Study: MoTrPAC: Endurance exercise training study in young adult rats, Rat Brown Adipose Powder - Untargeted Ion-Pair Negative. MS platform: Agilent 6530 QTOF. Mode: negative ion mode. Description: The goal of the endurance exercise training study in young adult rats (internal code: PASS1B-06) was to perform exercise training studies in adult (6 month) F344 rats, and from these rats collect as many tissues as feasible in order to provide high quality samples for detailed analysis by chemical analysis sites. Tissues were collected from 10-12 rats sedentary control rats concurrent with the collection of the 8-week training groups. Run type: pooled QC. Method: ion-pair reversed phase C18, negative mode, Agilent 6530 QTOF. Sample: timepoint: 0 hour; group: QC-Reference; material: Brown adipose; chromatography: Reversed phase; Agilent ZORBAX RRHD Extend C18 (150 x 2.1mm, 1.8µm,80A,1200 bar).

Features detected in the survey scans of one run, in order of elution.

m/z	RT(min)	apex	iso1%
558.962	7.15	2.7e3	-
215.024	7.15	2.6e3	-
483.963	7.15	2.5e3	-
524.969	7.15	2.3e3	-
421.017	7.15	2.2e3	-
378.911	7.15	2.1e3	-
674.937	7.15	1.8e3	-
517.958	7.15	1.8e3	-
592.939	7.17	2.3e3	-
297.028	7.17	2.2e3	-
202.989	7.17	1.8e3	-
503.021	7.17	1.8e3	-
468.129	7.20	2.7e3	-
619.994	7.20	2.0e3	-
718.021	7.20	1.9e3	-
175.963	7.20	1.7e3	-
698.078	7.21	6.8e3	-
802.031	7.21	5.3e3	-
954.614	7.21	5.1e3	76
782.058	7.21	4.8e3	39
1012.629	7.21	4.5e3	-
800.024	7.21	4.1e3	-
673.093	7.21	3.5e3	59
700.076	7.21	3.1e3	-
892.121	7.21	3.0e3	-
300.010	7.21	2.9e3	-
820.089	7.21	2.9e3	-
1013.130	7.21	2.7e3	-
1064.623	7.21	2.7e3	-
804.042	7.21	2.5e3	-
121.944	7.21	2.5e3	-
1023.619	7.21	2.5e3	86
826.107	7.21	2.3e3	-
834.114	7.21	2.3e3	-
655.993	7.21	2.2e3	-
962.594	7.21	2.2e3	-
902.092	7.21	2.0e3	-
730.087	7.21	1.8e3	-
882.023	7.21	1.8e3	-
726.041	7.23	6.9e3	29
576.030	7.23	6.7e3	31
638.022	7.23	5.8e3	-
603.046	7.23	3.0e3	-
842.071	7.23	3.0e3	-
766.085	7.23	2.8e3	-
933.133	7.23	2.4e3	-
1034.613	7.23	2.3e3	-
1026.626	7.23	2.3e3	73
778.039	7.23	2.2e3	-
829.082	7.23	2.1e3	-
965.605	7.23	2.0e3	-
924.071	7.23	2.0e3	-
677.972	7.23	1.9e3	-
808.042	7.25	2.3e3	-
816.033	7.25	2.0e3	-
803.023	7.25	1.9e3	-
119.948	7.26	6.3e3	-
118.927	7.26	1.8e3	-
436.946	7.28	1.9e3	-
574.944	7.31	2.0e3	-
319.955	7.33	2.6e3	-
525.948	7.33	2.0e3	-
419.957	7.33	1.9e3	-
443.946	7.35	1.9e3	-
425.973	7.36	5.2e3	-
343.970	7.36	4.2e3	-
301.982	7.36	4.0e3	-
222.953	7.36	3.4e3	-
401.957	7.36	2.9e3	-
437.931	7.36	2.0e3	-
589.978	7.36	2.0e3	-
322.046	7.38	6.5e3	-
507.976	7.38	4.0e3	38
237.952	7.38	3.6e3	-
390.002	7.38	3.1e3	-
519.934	7.38	2.6e3	-
483.963	7.40	3.7e3	-
536.915	7.40	1.9e3	-
583.963	7.40	1.9e3	-
538.998	7.41	3.4e3	-
506.004	7.41	2.8e3	-
616.926	7.41	2.2e3	-
704.977	7.41	2.1e3	-
524.977	7.41	2.1e3	-
179.963	7.41	2.0e3	-
618.922	7.41	1.9e3	-
592.941	7.41	1.8e3	-
522.971	7.43	5.2e3	-
258.992	7.43	3.6e3	-
546.989	7.43	3.6e3	38
429.014	7.43	3.3e3	-
382.992	7.43	2.9e3	-
370.935	7.43	2.0e3	-
658.939	7.43	1.9e3	-
710.994	7.43	1.9e3	-
144.046	7.43	1.8e3	-
373.011	7.43	1.8e3	-
446.915	7.43	1.7e3	-
99.927	7.45	5.0e3	-
511.017	7.45	3.9e3	-
669.005	7.45	2.7e3	-
682.951	7.45	2.4e3	-
664.964	7.45	2.3e3	40
492.947	7.45	2.1e3	-
438.971	7.45	2.1e3	-
345.015	7.45	2.0e3	-
388.030	7.45	1.9e3	-
416.981	7.46	7.2e3	-
318.976	7.46	4.3e3	-
680.960	7.46	3.4e3	-
532.991	7.46	3.1e3	-
662.988	7.46	2.9e3	-
358.945	7.46	2.9e3	-
494.935	7.46	2.5e3	-
415.020	7.46	2.4e3	-
640.947	7.46	2.3e3	-
582.960	7.46	2.2e3	-
638.970	7.46	2.1e3	-
458.968	7.46	2.1e3	-
374.932	7.46	1.9e3	-
352.949	7.46	1.9e3	-
426.984	7.46	1.9e3	-
564.968	7.46	1.9e3	-
700.927	7.46	1.8e3	-
450.991	7.48	3.2e3	-
173.014	7.48	3.0e3	-
269.127	7.48	2.1e3	-
621.000	7.48	1.8e3	-
169.013	7.50	3.8e3	-
436.949	7.50	2.7e3	-
566.962	7.50	2.0e3	-
446.964	7.50	1.9e3	-
277.029	7.50	1.9e3	-
608.970	7.50	1.8e3	-
466.990	7.51	6.2e3	-
349.013	7.51	5.4e3	-
524.975	7.51	5.0e3	-
548.991	7.51	4.8e3	-
384.989	7.51	4.3e3	-
442.974	7.51	4.3e3	35
542.973	7.51	3.1e3	-
526.967	7.51	2.6e3	-
478.943	7.51	2.3e3	-
630.996	7.51	2.3e3	-
288.986	7.51	2.1e3	-
520.950	7.51	2.0e3	-
195.026	7.51	1.8e3	-
488.964	7.51	1.8e3	-
425.000	7.53	7.4e3	-
113.023	7.53	7.2e3	-
185.006	7.53	5.1e3	-
115.997	7.53	4.5e3	-
271.012	7.53	3.7e3	-
339.002	7.53	3.5e3	-
370.992	7.53	3.4e3	-
85.028	7.53	3.2e3	-
157.012	7.53	3.1e3	-
261.030	7.53	2.9e3	-
496.994	7.53	2.9e3	-
160.962	7.53	2.6e3	-
213.003	7.53	2.5e3	-
83.012	7.53	2.3e3	-
513.018	7.53	2.2e3	-
584.960	7.53	2.2e3	-
530.948	7.53	2.0e3	-
376.999	7.53	2.0e3	-
412.950	7.53	2.0e3	-
650.961	7.53	1.9e3	-
624.974	7.53	1.8e3	-
428.966	7.53	1.8e3	-
342.997	7.55	6.6e3	-
355.004	7.55	6.6e3	-
360.972	7.55	3.7e3	-
476.103	7.55	3.7e3	-
526.976	7.55	3.1e3	-
606.975	7.55	2.9e3	-
534.992	7.55	2.5e3	-
486.971	7.55	2.2e3	-
344.977	7.55	2.1e3	-
439.981	7.55	2.0e3	-
552.961	7.55	1.7e3	-
432.114	7.56	4.7e3	-
431.015	7.56	4.5e3	-
171.987	7.56	4.2e3	-
327.001	7.56	4.2e3	-
507.005	7.56	3.9e3	-
408.999	7.56	3.7e3	-
244.999	7.56	3.6e3	-
333.016	7.56	2.6e3	-
502.979	7.56	2.2e3	-
235.979	7.56	2.2e3	-
382.947	7.56	2.1e3	-
566.970	7.56	2.1e3	-
184.977	7.56	1.9e3	-
345.972	7.56	1.8e3	-
417.983	7.56	1.8e3	-
348.971	7.56	1.7e3	-
311.016	7.58	6.6e3	-
415.007	7.58	4.4e3	-
313.990	7.58	3.7e3	-
